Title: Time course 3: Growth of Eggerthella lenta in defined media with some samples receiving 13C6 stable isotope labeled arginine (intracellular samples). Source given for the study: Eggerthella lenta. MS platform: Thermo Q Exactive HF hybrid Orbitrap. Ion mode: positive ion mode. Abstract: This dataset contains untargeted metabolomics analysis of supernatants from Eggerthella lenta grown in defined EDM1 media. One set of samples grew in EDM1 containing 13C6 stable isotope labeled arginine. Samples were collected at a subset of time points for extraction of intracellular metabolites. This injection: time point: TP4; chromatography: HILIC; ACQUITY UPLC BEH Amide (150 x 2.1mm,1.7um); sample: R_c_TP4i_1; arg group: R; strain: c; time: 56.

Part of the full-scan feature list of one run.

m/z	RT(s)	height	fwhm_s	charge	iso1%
214.119	409	7.6e4	5	-	-
156.150	409	7.6e4	36	-	-
214.030	409	2.3e5	5	-	-
241.999	409	1.4e5	2	-	-
352.816	409	1.3e5	7	-	-
203.224	409	1.3e5	8	-	-
121.084	409	8.2e4	4	-	-
154.134	409	8.2e4	43	-	-
103.054	409	5.7e4	5	-	-
220.170	409	4.4e4	39	-	-
169.145	409	3.7e4	31	-	-
380.218	410	2.4e5	4	1	26
145.170	410	2.1e5	57	-	-
198.177	410	1.9e5	16	-	-
196.156	410	7.9e4	13	-	-
180.150	410	5.5e4	31	-	-
436.778	410	5.5e4	5	-	-
274.874	410	4.3e4	5	-	-
214.112	410	2.1e5	3	-	-
231.111	410	9.0e4	10	-	-
374.809	410	7.6e4	5	-	-
280.819	410	7.0e4	6	-	-
215.109	410	4.0e4	4	-	-
376.807	410	3.2e4	3	-	-
247.058	411	4.0e5	4	-	-
209.102	411	3.9e5	5	1	10
206.886	411	3.0e5	5	-	-
214.067	411	1.8e5	7	-	-
292.845	411	1.4e5	5	-	-
234.126	411	1.2e5	6	-	-
458.770	411	1.1e5	4	-	-
226.128	411	1.0e5	4	-	-
208.885	411	7.2e4	5	-	-
542.732	411	6.6e4	4	-	-
254.160	411	6.4e4	5	-	-
266.152	411	5.6e4	6	-	-
460.769	411	5.5e4	4	-	-
544.731	411	5.2e4	3	-	-
214.136	411	3.9e4	14	-	-
79.990	411	3.4e4	10	-	-
214.034	412	2.6e5	7	-	-
124.923	412	1.3e5	5	-	-
109.076	412	7.4e4	50	-	-
99.092	412	5.0e4	86	-	-
159.149	412	4.7e4	36	-	-
282.816	412	4.6e4	6	-	-
142.134	412	4.4e4	44	-	-
236.141	412	4.0e4	4	-	-
520.740	412	3.8e4	5	-	-
137.107	412	3.5e4	32	-	-
139.123	413	3.8e5	35	-	-
83.060	413	1.2e5	20	-	-
184.181	413	1.1e5	29	-	-
155.118	413	7.5e4	49	-	-
214.127	413	7.2e4	17	-	-
196.153	413	5.4e4	15	-	-
354.815	413	4.8e4	6	-	-
438.777	413	3.9e4	4	-	-
214.204	413	3.6e4	20	-	-
112.896	413	2.0e5	9	-	-
117.139	413	1.2e5	41	-	-
268.855	413	1.1e5	8	-	-
114.893	413	7.6e4	8	-	-
197.168	413	5.5e4	16	-	-
147.993	413	3.6e4	5	-	-
151.004	413	3.4e4	5	-	-
342.788	414	4.6e4	3	-	-
212.853	414	3.2e4	6	-	-
139.915	415	5.6e4	10	-	-
85.076	415	1.9e5	14	-	-
96.081	415	3.9e4	15	-	-
212.212	415	3.8e4	18	-	-
73.076	416	2.3e5	8	-	-
196.183	416	5.5e4	13	-	-
215.109	416	3.8e4	6	-	-
353.944	416	3.1e4	3	-	-
269.983	416	1.2e5	4	-	-
213.975	416	3.5e4	28	-	-
102.128	417	3.3e5	18	-	-
98.071	417	1.6e5	22	-	-
232.027	417	1.5e5	4	-	-
182.165	417	1.3e5	37	-	-
142.098	417	6.6e4	37	-	-
140.127	417	4.4e4	40	-	-
117.066	417	3.4e4	6	-	-
60.045	418	2.2e5	17	-	-
77.037	418	6.8e4	14	-	-
214.211	418	3.5e4	7	-	-
372.978	418	3.5e4	6	-	-
198.160	419	5.3e4	13	-	-
198.177	420	1.6e5	4	-	-
170.129	420	1.2e5	35	-	-
181.988	420	3.1e4	15	-	-
214.070	422	2.6e5	11	-	-
196.152	422	4.5e4	7	-	-
184.134	422	3.3e4	13	-	-
172.957	422	1.5e5	16	-	-
89.107	422	6.4e4	62	-	-
258.127	422	4.2e4	16	-	-
146.981	423	3.6e5	33	1	8
214.067	423	1.6e5	6	-	-
198.177	423	1.4e5	16	-	-
158.024	423	1.3e5	5	-	-
131.930	423	7.7e4	18	-	-
213.213	424	1.0e5	9	-	-
103.956	424	9.5e4	30	-	-
183.989	424	3.9e4	22	-	-
158.035	424	3.6e4	13	-	-
214.145	424	2.4e5	19	-	-
214.061	424	9.5e4	7	-	-
174.953	424	4.5e4	12	-	-
305.899	424	3.7e4	10	-	-
230.085	424	3.2e4	4	-	-
214.030	425	2.2e5	17	-	-
159.969	425	1.6e5	24	-	-
85.076	425	1.5e5	16	-	-
287.889	425	9.5e4	16	-	-
199.975	425	5.2e4	20	-	-
231.103	425	5.2e4	43	-	-
214.130	425	5.1e4	12	-	-
123.964	425	3.6e4	23	-	-
234.956	425	3.1e4	26	-	-
139.988	426	5.1e4	41	-	-
78.042	426	3.9e4	7	-	-
299.913	426	3.7e4	14	-	-
173.128	428	4.4e4	19	-	-
207.142	428	4.4e4	5	-	-
87.094	428	4.0e4	9	-	-
119.085	428	3.7e4	3	-	-
372.979	428	3.3e4	3	-	-
95.049	428	1.8e5	10	1	8
232.028	428	7.2e4	3	-	-
198.196	428	4.3e4	7	-	-
214.040	428	3.8e4	7	-	-
120.104	429	2.6e5	26	-	-
115.123	429	1.7e5	24	-	-
215.105	429	8.8e4	7	-	-
213.208	429	6.8e4	17	-	-
214.977	429	6.2e4	5	-	-
328.916	429	4.2e4	15	-	-
196.180	429	1.2e5	18	-	-
105.954	429	5.0e4	20	-	-
214.064	430	9.5e4	11	-	-
60.045	432	1.6e5	9	-	-
236.939	432	5.6e4	37	-	-
145.986	432	4.1e4	26	-	-
214.212	432	3.4e4	29	-	-
214.150	432	1.9e5	9	-	-
214.126	432	4.4e4	11	-	-
101.107	433	3.4e5	10	-	-
215.105	433	7.5e4	3	-	-
193.930	433	4.9e4	15	-	-
60.058	433	3.1e4	12	-	-
70.065	436	2.4e5	3	-	-
214.136	436	5.0e4	10	-	-
210.135	436	7.1e4	4	-	-
214.054	436	6.9e4	6	-	-
187.058	437	4.1e5	4	-	-
182.103	437	8.4e4	4	-	-
165.076	437	7.2e4	4	-	-
105.045	438	1.1e5	4	-	-
88.076	438	1.7e5	10	-	-
118.067	438	4.9e4	8	-	-
213.207	438	4.3e4	5	-	-
216.074	438	4.1e4	18	-	-
158.021	438	3.2e4	14	-	-
95.060	438	3.2e4	7	-	-
215.150	438	3.1e4	13	-	-
196.187	438	3.1e4	10	-	-
70.065	439	2.9e5	3	-	-
120.104	439	2.5e5	6	-	-
90.055	439	1.8e5	12	-	-
113.107	439	1.4e5	7	-	-
105.070	439	8.6e4	31	-	-
121.966	439	6.5e4	24	-	-
212.940	440	3.6e4	34	-	-
133.032	441	1.1e5	4	-	-
214.040	441	4.3e4	10	-	-
214.146	442	2.1e5	8	-	-
138.055	442	8.9e4	3	-	-
119.086	442	3.9e4	24	-	-
215.078	442	3.1e4	10	-	-
255.098	443	3.9e4	4	-	-
263.900	443	3.4e4	29	-	-
157.097	443	3.6e5	4	1	7
196.166	443	1.8e5	7	-	-
213.208	443	5.5e4	5	-	-
85.076	444	9.7e4	13	-	-
95.049	444	1.7e5	8	-	-
60.045	444	1.4e5	7	-	-
215.105	444	7.2e4	8	-	-
97.969	444	6.8e4	12	-	-
214.035	445	1.9e5	6	-	-
214.149	445	1.7e5	4	-	-
214.116	445	9.1e4	9	-	-
214.977	445	5.0e4	5	-	-
209.946	445	4.5e4	31	-	-
470.813	447	3.4e4	22	-	-
158.024	447	1.1e5	12	-	-
214.124	447	4.7e4	11	-	-
